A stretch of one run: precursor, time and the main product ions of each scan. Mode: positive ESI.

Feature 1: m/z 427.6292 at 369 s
- ++++ (over 70%): 416.123
- +++ (30 to 70%): 287.079; 296.081; 425.127
- ++ (10 to 30%): 205.052; 259.098; 278.075; 305.087; 333.063; 407.117

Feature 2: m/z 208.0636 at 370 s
- ++++ (over 70%): 176.041
- +++ (30 to 70%): 185.046; 194.055; 208.066
- ++ (10 to 30%): 167.038; 206.060
- + (up to 10%): 158.030; 185.017; 185.102; 199.049

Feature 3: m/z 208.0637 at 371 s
- ++++ (over 70%): 176.043; 185.046
- +++ (30 to 70%): 194.056
- ++ (10 to 30%): 84.958; 143.997; 167.038; 194.105; 195.049; 201.844; 208.065

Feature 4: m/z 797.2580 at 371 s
- ++++ (over 70%): 281.080
- +++ (30 to 70%): 539.168
- ++ (10 to 30%): 282.087; 299.090; 540.171
- + (up to 10%): 259.099; 270.077; 300.096; 326.142; 554.674

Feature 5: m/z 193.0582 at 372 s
- ++++ (over 70%): 170.042
- +++ (30 to 70%): 161.039; 179.048; 193.059
- ++ (10 to 30%): 140.061; 152.033; 156.046; 161.144; 179.140
- + (up to 10%): 135.042

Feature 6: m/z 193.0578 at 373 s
- ++++ (over 70%): 161.037; 179.048
- +++ (30 to 70%): 170.042; 193.057
- ++ (10 to 30%): 127.058; 135.045; 152.034; 168.056; 182.051; 189.068

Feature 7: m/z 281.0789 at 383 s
- ++++ (over 70%): 281.081
- + (up to 10%): 185.045; 199.097; 206.098; 208.121; 221.120; 236.072; 259.183; 261.900; 263.106

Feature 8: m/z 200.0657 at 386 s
- ++++ (over 70%): 177.050; 186.053
- ++ (10 to 30%): 158.971; 168.043; 177.974; 185.048; 189.060; 194.054; 195.056; 200.064

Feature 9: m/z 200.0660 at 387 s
- ++++ (over 70%): 177.053
- +++ (30 to 70%): 186.055; 200.066
- ++ (10 to 30%): 143.028; 159.037; 171.079; 176.041; 176.982; 185.048; 194.052

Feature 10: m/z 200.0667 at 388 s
- ++++ (over 70%): 177.050
- +++ (30 to 70%): 200.066
- ++ (10 to 30%): 155.088; 166.034; 167.084; 168.054; 176.043; 189.058; 189.114; 194.058

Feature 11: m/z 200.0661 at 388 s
- ++++ (over 70%): 177.048
- +++ (30 to 70%): 176.018; 176.980; 185.047; 186.056; 191.066
- ++ (10 to 30%): 165.068; 168.056; 194.050; 200.063

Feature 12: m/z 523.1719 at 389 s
- ++++ (over 70%): 281.078
- +++ (30 to 70%): 265.086
- ++ (10 to 30%): 266.084; 267.103; 282.083; 283.097; 299.092; 507.497; 523.167
- + (up to 10%): 281.037

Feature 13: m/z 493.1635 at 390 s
- ++++ (over 70%): 265.084
- +++ (30 to 70%): 184.074; 251.071; 269.079; 386.114
- ++ (10 to 30%): 259.103; 267.095; 283.093; 343.052; 491.154

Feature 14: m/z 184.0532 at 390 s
- ++++ (over 70%): 170.040; 179.045
- +++ (30 to 70%): 159.967; 182.057
- ++ (10 to 30%): 97.969; 152.031; 161.037; 171.046; 178.060; 180.047

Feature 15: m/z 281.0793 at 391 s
- ++++ (over 70%): 281.078
- + (up to 10%): 234.110; 247.078; 248.942; 258.078; 259.089; 263.195; 270.939; 272.075; 273.029

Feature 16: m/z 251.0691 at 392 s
- ++++ (over 70%): 251.069
- ++ (10 to 30%): 181.088; 195.065; 196.114; 235.137; 235.206
- + (up to 10%): 117.069; 169.126; 220.117; 229.043

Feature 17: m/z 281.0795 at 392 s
- ++++ (over 70%): 281.079
- + (up to 10%): 135.045; 171.140; 210.089; 230.268; 235.132; 241.118; 266.138; 270.084; 272.075

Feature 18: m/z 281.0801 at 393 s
- ++++ (over 70%): 281.079
- ++ (10 to 30%): 196.109; 270.098
- + (up to 10%): 196.060; 207.061; 220.106; 238.016; 244.037; 254.251; 279.303

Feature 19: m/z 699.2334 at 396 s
- ++++ (over 70%): 376.116
- +++ (30 to 70%): 346.105
- ++ (10 to 30%): 324.124; 347.111; 354.134; 377.119
- + (up to 10%): 325.126; 355.139; 378.119; 394.125

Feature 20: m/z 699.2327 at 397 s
- ++++ (over 70%): 376.117
- +++ (30 to 70%): 324.123; 346.106
- ++ (10 to 30%): 347.109; 377.122
- + (up to 10%): 325.125; 354.135; 361.233; 375.250; 378.118

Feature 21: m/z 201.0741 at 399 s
- ++++ (over 70%): 178.060; 187.062
- ++ (10 to 30%): 169.054; 201.074
- + (up to 10%): 131.051; 147.084; 149.036; 160.048; 176.983; 185.049

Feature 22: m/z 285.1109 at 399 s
- ++++ (over 70%): 283.093
- +++ (30 to 70%): 242.070; 245.118; 251.163; 263.070; 267.093; 274.121; 275.099; 282.101; 285.114

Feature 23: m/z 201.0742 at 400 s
- ++++ (over 70%): 178.058
- +++ (30 to 70%): 187.062; 201.071
- ++ (10 to 30%): 159.093; 169.056; 190.064
- + (up to 10%): 131.047; 162.804; 176.979; 185.975

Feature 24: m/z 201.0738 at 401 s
- ++++ (over 70%): 178.060
- +++ (30 to 70%): 187.064; 201.076
- ++ (10 to 30%): 169.053
- + (up to 10%): 176.966; 176.986; 186.056; 187.030; 192.067; 195.053

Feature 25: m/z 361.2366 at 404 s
- ++++ (over 70%): 314.145; 361.238
- +++ (30 to 70%): 259.166
- ++ (10 to 30%): 161.137; 195.054; 257.081; 313.144; 315.151; 359.149; 359.220

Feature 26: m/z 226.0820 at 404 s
- ++++ (over 70%): 175.040; 212.072; 213.058
- +++ (30 to 70%): 128.065; 159.047; 169.065; 185.056; 187.044; 211.076; 214.066

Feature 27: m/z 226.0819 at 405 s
- ++++ (over 70%): 175.039; 212.071
- +++ (30 to 70%): 185.062; 187.034; 203.065; 213.056; 214.061
- ++ (10 to 30%): 129.994; 200.053; 224.081

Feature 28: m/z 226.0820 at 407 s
- ++++ (over 70%): 212.073
- +++ (30 to 70%): 175.039; 187.041; 203.065; 214.064
- ++ (10 to 30%): 173.064; 201.053; 213.056; 215.076; 224.085

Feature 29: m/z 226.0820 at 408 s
- ++++ (over 70%): 203.066; 213.053
- +++ (30 to 70%): 175.039; 187.039; 212.067; 214.064
- ++ (10 to 30%): 131.052; 159.043; 173.063; 226.081

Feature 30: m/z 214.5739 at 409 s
- ++++ (over 70%): 181.102; 203.069; 212.072
- +++ (30 to 70%): 170.045; 185.048; 190.104; 191.051; 193.058; 194.061; 213.051

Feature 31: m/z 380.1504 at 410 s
- ++++ (over 70%): 380.150
- ++ (10 to 30%): 322.110; 337.141; 347.118
- + (up to 10%): 257.076; 289.145; 313.140; 323.107; 332.089; 362.144

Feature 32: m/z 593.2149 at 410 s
- ++++ (over 70%): 335.126
- ++ (10 to 30%): 336.128; 337.104
- + (up to 10%): 281.084; 299.090; 324.123; 337.020; 353.149; 416.104; 590.418

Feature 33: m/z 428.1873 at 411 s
- ++++ (over 70%): 200.107
- +++ (30 to 70%): 428.185
- ++ (10 to 30%): 187.041; 229.084; 266.157; 360.191
- + (up to 10%): 175.040; 201.114; 398.090; 416.101

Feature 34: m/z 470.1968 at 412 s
- ++++ (over 70%): 228.103
- ++ (10 to 30%): 189.051; 229.090; 324.123; 414.137; 470.192
- + (up to 10%): 228.061; 242.124; 259.101; 363.089

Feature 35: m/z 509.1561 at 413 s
- ++++ (over 70%): 281.080
- +++ (30 to 70%): 251.068; 299.089
- ++ (10 to 30%): 228.101; 252.075; 266.155; 269.078; 282.086; 392.112
- + (up to 10%): 507.184

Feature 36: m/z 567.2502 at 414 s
- ++++ (over 70%): 509.208; 567.250
- +++ (30 to 70%): 510.208
- ++ (10 to 30%): 258.079; 286.071; 288.088; 326.104; 479.161; 493.179; 494.183

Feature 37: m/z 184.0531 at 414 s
- ++++ (over 70%): 170.040
- +++ (30 to 70%): 141.965; 159.970; 179.046
- ++ (10 to 30%): 118.067; 130.064; 161.039; 170.201; 182.042; 184.055

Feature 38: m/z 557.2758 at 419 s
- ++++ (over 70%): 272.055; 555.209; 557.278
- ++ (10 to 30%): 161.062; 229.084; 244.057; 274.070; 315.171; 353.172; 411.218

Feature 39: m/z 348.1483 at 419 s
- ++++ (over 70%): 189.055
- +++ (30 to 70%): 325.164
- ++ (10 to 30%): 119.085; 231.107; 234.100; 259.098; 265.097; 290.909; 307.156; 333.163

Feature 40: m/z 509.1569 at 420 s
- ++++ (over 70%): 281.080
- ++ (10 to 30%): 251.067; 269.079; 280.132; 282.083; 299.091
- + (up to 10%): 181.087; 252.073; 265.082; 266.154

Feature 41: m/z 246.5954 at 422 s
- ++++ (over 70%): 189.057
- +++ (30 to 70%): 131.052; 235.088
- ++ (10 to 30%): 175.031; 184.041; 193.045; 203.066; 206.037; 229.091; 234.068

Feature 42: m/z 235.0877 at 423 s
- ++++ (over 70%): 175.034; 184.042
- +++ (30 to 70%): 203.066; 212.074; 235.089
- ++ (10 to 30%): 166.032; 193.042; 221.083; 224.083; 226.079

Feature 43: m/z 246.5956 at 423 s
- ++++ (over 70%): 189.056
- +++ (30 to 70%): 131.048; 190.061
- ++ (10 to 30%): 174.018; 175.035; 184.041; 213.062; 215.073; 230.055; 235.087

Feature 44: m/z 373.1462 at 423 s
- ++++ (over 70%): 335.127; 350.129; 359.134
- +++ (30 to 70%): 257.083; 294.067; 322.099; 341.123
- ++ (10 to 30%): 303.070; 313.146; 353.136

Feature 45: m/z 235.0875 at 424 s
- ++++ (over 70%): 175.035; 184.041
- +++ (30 to 70%): 203.060; 212.071; 235.087
- ++ (10 to 30%): 166.032; 193.043; 226.082
- + (up to 10%): 161.048; 170.046

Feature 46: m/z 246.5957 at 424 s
- ++++ (over 70%): 189.055
- ++ (10 to 30%): 131.050; 132.056; 175.035; 203.064; 212.072; 213.061; 224.076
- + (up to 10%): 234.067; 235.078

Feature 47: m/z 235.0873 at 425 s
- ++++ (over 70%): 175.035; 184.040
- +++ (30 to 70%): 193.046; 203.067; 212.069; 235.087
- ++ (10 to 30%): 149.039; 167.038; 194.060; 212.048

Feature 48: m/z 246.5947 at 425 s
- ++++ (over 70%): 189.056
- ++ (10 to 30%): 131.050; 132.050; 187.040
- + (up to 10%): 163.151; 175.033; 181.068; 203.060; 205.041; 235.083

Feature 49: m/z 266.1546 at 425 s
- ++++ (over 70%): 181.089; 266.157
- +++ (30 to 70%): 168.082; 196.113
- ++ (10 to 30%): 180.080; 182.092; 183.104; 212.106; 238.161; 248.144

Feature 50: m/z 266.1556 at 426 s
- ++++ (over 70%): 266.157
- +++ (30 to 70%): 181.088
- ++ (10 to 30%): 168.076; 184.115; 194.099; 195.103; 196.113; 199.132; 208.098; 251.121

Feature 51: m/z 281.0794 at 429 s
- ++++ (over 70%): 281.082
- ++ (10 to 30%): 155.146; 168.069; 185.045; 214.925; 234.964; 259.096
- + (up to 10%): 179.049; 190.067; 211.095

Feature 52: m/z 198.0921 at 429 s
- ++++ (over 70%): 198.092
- +++ (30 to 70%): 174.973; 185.048
- ++ (10 to 30%): 156.960; 170.100; 176.040; 179.079; 183.071; 194.051; 195.054

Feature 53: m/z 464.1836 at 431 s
- ++++ (over 70%): 464.183
- +++ (30 to 70%): 265.082
- ++ (10 to 30%): 222.087
- + (up to 10%): 189.056; 219.170; 227.144; 240.101; 263.019; 266.080; 395.089

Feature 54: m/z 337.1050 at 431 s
- ++++ (over 70%): 337.107
- +++ (30 to 70%): 282.076; 284.094
- ++ (10 to 30%): 187.039; 195.066; 256.062; 270.077; 284.059; 310.110; 335.135

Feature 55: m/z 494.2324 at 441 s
- ++++ (over 70%): 494.234
- ++ (10 to 30%): 208.112; 213.055; 224.146; 266.155; 422.170; 476.223; 477.236
- + (up to 10%): 260.145; 265.088

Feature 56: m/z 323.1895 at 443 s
- ++++ (over 70%): 281.080
- +++ (30 to 70%): 252.139; 294.081; 299.090; 323.188
- ++ (10 to 30%): 147.120; 237.067; 282.087; 314.194; 321.251

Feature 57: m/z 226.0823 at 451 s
- ++++ (over 70%): 175.039; 213.053
- +++ (30 to 70%): 159.046; 185.061; 203.067; 214.065
- ++ (10 to 30%): 187.040; 201.090; 211.075; 212.071

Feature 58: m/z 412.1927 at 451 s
- ++++ (over 70%): 229.087
- +++ (30 to 70%): 161.134; 184.112; 204.139
- ++ (10 to 30%): 121.028; 214.063; 230.088
- + (up to 10%): 168.079; 205.139; 211.075

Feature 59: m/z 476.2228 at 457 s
- ++++ (over 70%): 476.224
- ++ (10 to 30%): 229.090; 251.070; 342.104; 420.161
- + (up to 10%): 147.120; 278.096; 394.133; 421.166; 453.168

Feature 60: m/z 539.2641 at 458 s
- ++++ (over 70%): 281.077
- +++ (30 to 70%): 161.059; 498.496; 507.496
- ++ (10 to 30%): 183.114; 197.132; 229.090; 274.073; 509.996; 519.012

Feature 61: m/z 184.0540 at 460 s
- ++++ (over 70%): 170.042
- +++ (30 to 70%): 159.973; 161.036; 179.047
- ++ (10 to 30%): 97.969; 128.054; 139.057; 141.959; 178.059; 182.055

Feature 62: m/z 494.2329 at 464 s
- ++++ (over 70%): 476.226
- +++ (30 to 70%): 394.144; 412.154; 477.226
- ++ (10 to 30%): 194.098; 252.139; 266.151; 370.145; 420.167; 494.232

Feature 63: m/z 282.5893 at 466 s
- ++++ (over 70%): 271.081
- ++ (10 to 30%): 262.077; 280.085
- + (up to 10%): 168.046; 177.050; 189.053; 210.068; 225.091; 272.085; 281.080

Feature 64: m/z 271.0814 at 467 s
- ++++ (over 70%): 271.083
- +++ (30 to 70%): 262.079
- ++ (10 to 30%): 177.049; 210.067
- + (up to 10%): 93.074; 155.086; 159.046; 225.088; 251.059; 262.019

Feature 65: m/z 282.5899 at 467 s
- ++++ (over 70%): 271.081
- ++ (10 to 30%): 189.057; 262.076; 280.087
- + (up to 10%): 168.045; 177.053; 182.071; 272.090; 273.083; 281.080

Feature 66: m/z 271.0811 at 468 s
- ++++ (over 70%): 271.080
- +++ (30 to 70%): 262.074
- ++ (10 to 30%): 189.057; 210.068
- + (up to 10%): 154.945; 155.088; 186.052; 193.057; 257.009; 263.076

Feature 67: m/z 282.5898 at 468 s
- ++++ (over 70%): 271.081
- ++ (10 to 30%): 262.075; 280.086
- + (up to 10%): 131.051; 168.046; 183.082; 189.057; 210.069; 272.080; 281.082

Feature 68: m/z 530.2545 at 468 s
- ++++ (over 70%): 189.055; 485.195
- +++ (30 to 70%): 283.134; 486.197
- ++ (10 to 30%): 190.060; 203.071; 255.102; 530.256
- + (up to 10%): 131.050; 229.085

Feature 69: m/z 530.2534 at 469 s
- ++++ (over 70%): 189.055; 485.197
- +++ (30 to 70%): 203.071
- ++ (10 to 30%): 190.057; 255.102; 283.133; 486.195; 487.211; 530.249
- + (up to 10%): 131.052

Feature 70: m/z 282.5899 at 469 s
- ++++ (over 70%): 271.082
- +++ (30 to 70%): 280.084
- ++ (10 to 30%): 262.076; 281.081
- + (up to 10%): 181.065; 189.056; 210.068; 238.026; 267.029; 272.083

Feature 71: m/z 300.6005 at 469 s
- ++++ (over 70%): 289.093
- +++ (30 to 70%): 262.076; 271.083; 280.087
- + (up to 10%): 168.045; 210.067; 211.078; 243.022; 287.082; 288.083

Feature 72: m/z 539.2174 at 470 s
- ++++ (over 70%): 272.056
- +++ (30 to 70%): 244.061; 539.217
- ++ (10 to 30%): 245.065; 250.160; 273.060; 274.071; 521.206; 522.216
- + (up to 10%): 234.127

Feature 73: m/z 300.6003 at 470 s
- ++++ (over 70%): 289.089
- +++ (30 to 70%): 262.075; 271.084; 280.089
- ++ (10 to 30%): 168.038; 177.052; 210.068; 211.075; 281.091; 287.097

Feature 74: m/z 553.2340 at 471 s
- ++++ (over 70%): 553.232
- +++ (30 to 70%): 495.194
- ++ (10 to 30%): 224.144; 297.062; 312.093; 313.149; 451.126; 465.143; 481.168; 496.194

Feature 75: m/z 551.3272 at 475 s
- ++++ (over 70%): 268.170
- ++ (10 to 30%): 182.096; 198.129; 212.107; 250.158; 269.176; 533.312; 551.327
- + (up to 10%): 200.109; 534.314

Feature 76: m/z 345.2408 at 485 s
- ++++ (over 70%): 81.031; 125.058; 175.040; 231.101; 243.174; 299.167
- +++ (30 to 70%): 176.042; 343.222
- ++ (10 to 30%): 232.106; 244.174

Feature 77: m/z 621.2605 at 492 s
- ++++ (over 70%): 621.261
- +++ (30 to 70%): 340.120
- ++ (10 to 30%): 310.108; 338.105; 420.146
- + (up to 10%): 252.137; 339.109; 341.123; 390.097; 405.121

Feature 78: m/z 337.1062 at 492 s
- ++++ (over 70%): 337.105
- ++ (10 to 30%): 161.127; 203.179; 282.081; 284.100; 295.188; 306.203; 308.096; 316.101; 323.114

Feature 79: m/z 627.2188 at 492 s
- ++++ (over 70%): 289.123
- +++ (30 to 70%): 248.095; 290.129
- ++ (10 to 30%): 249.098
- + (up to 10%): 219.089; 232.102; 247.084; 288.121; 310.111; 338.101

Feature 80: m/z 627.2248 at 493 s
- ++++ (over 70%): 289.122
- +++ (30 to 70%): 248.095
- ++ (10 to 30%): 232.099; 247.086; 290.126
- + (up to 10%): 219.090; 249.097; 266.155; 291.131; 338.104

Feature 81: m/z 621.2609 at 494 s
- ++++ (over 70%): 621.259
- +++ (30 to 70%): 338.102; 340.117
- ++ (10 to 30%): 310.110; 339.109; 420.144
- + (up to 10%): 196.111; 284.060; 310.069; 341.122

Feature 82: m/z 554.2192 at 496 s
- ++++ (over 70%): 554.218
- ++ (10 to 30%): 310.107; 338.103
- + (up to 10%): 258.081; 286.072; 313.146; 339.107; 533.321; 536.216; 537.214

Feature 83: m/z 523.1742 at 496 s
- ++++ (over 70%): 523.174
- +++ (30 to 70%): 265.088
- ++ (10 to 30%): 281.080
- + (up to 10%): 163.151; 266.088; 266.156; 293.148; 311.164; 498.497; 507.509

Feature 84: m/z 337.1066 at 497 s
- ++++ (over 70%): 337.103
- ++ (10 to 30%): 234.149; 307.116; 308.092
- + (up to 10%): 147.122; 203.189; 291.097; 319.230; 325.110; 335.126

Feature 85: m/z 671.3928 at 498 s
- ++++ (over 70%): 345.241; 349.143
- +++ (30 to 70%): 243.174
- ++ (10 to 30%): 327.161; 346.242; 350.146; 367.149
- + (up to 10%): 125.059; 244.181; 343.228

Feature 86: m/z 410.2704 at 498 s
- ++++ (over 70%): 410.269
- +++ (30 to 70%): 180.067
- ++ (10 to 30%): 121.029; 164.072
- + (up to 10%): 161.134; 180.042; 181.067; 364.143; 384.657; 385.157

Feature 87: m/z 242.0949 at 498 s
- ++++ (over 70%): 182.044; 210.075
- +++ (30 to 70%): 189.058; 191.048; 195.055; 218.068; 219.077; 233.097; 242.095
- ++ (10 to 30%): 201.072

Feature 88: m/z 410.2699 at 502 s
- ++++ (over 70%): 410.271
- +++ (30 to 70%): 180.066
- + (up to 10%): 86.024; 121.029; 161.136; 164.073; 181.071; 195.057; 248.130; 405.124

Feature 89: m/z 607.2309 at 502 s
- ++++ (over 70%): 607.231
- +++ (30 to 70%): 365.136
- ++ (10 to 30%): 349.145; 350.145; 366.143; 505.161
- + (up to 10%): 281.081; 345.244; 346.244; 605.432

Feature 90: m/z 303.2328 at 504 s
- ++++ (over 70%): 289.092
- +++ (30 to 70%): 271.083; 280.088
- ++ (10 to 30%): 290.086; 301.101
- + (up to 10%): 211.075; 227.070; 272.066; 282.078; 292.099

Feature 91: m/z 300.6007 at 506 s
- ++++ (over 70%): 175.041; 289.093
- +++ (30 to 70%): 231.102; 271.079; 280.086
- ++ (10 to 30%): 159.041; 168.057; 176.044; 265.040; 266.955

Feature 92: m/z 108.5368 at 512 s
- ++++ (over 70%): 98.512
- ++ (10 to 30%): 86.507; 98.013
- + (up to 10%): 105.008

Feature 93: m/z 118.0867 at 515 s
- ++++ (over 70%): 118.086
- + (up to 10%): 76.927

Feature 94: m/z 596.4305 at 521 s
- ++++ (over 70%): 596.423
- +++ (30 to 70%): 313.148; 537.392
- ++ (10 to 30%): 181.089; 196.114; 314.147; 337.105; 493.329; 594.216
- + (up to 10%): 550.297

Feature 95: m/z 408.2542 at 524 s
- ++++ (over 70%): 408.251
- +++ (30 to 70%): 246.112
- ++ (10 to 30%): 187.075; 230.117; 247.116
- + (up to 10%): 133.108; 164.076; 180.063; 185.086; 353.195

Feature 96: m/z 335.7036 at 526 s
- ++++ (over 70%): 109.103; 127.944; 151.107; 179.062; 187.158; 295.031; 296.181; 305.180; 306.198; 316.145

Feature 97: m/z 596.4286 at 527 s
- ++++ (over 70%): 596.428
- ++ (10 to 30%): 337.104; 493.330; 537.394; 573.313
- + (up to 10%): 83.048; 266.156; 494.325; 501.267; 538.406

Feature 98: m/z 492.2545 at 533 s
- ++++ (over 70%): 250.160
- ++ (10 to 30%): 220.114; 234.130; 235.137; 251.164
- + (up to 10%): 168.082; 196.116; 205.091; 252.179

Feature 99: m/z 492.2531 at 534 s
- ++++ (over 70%): 250.159
- ++ (10 to 30%): 234.127; 235.136; 251.164
- + (up to 10%): 196.115; 220.113; 221.117; 236.137; 252.172; 313.153

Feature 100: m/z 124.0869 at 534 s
- ++++ (over 70%): 124.089
- ++ (10 to 30%): 84.957; 100.036; 113.962
- + (up to 10%): 84.944

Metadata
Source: Citrus sinensis
Mass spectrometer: maXis 4G
Preparation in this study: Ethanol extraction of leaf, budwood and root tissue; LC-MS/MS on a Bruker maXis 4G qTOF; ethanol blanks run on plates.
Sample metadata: extract: ethanol; setting: orchard grove; strain: Hamlin scion; genotype: rootstock Swingle; disease rating: 3; material: Roots
Title: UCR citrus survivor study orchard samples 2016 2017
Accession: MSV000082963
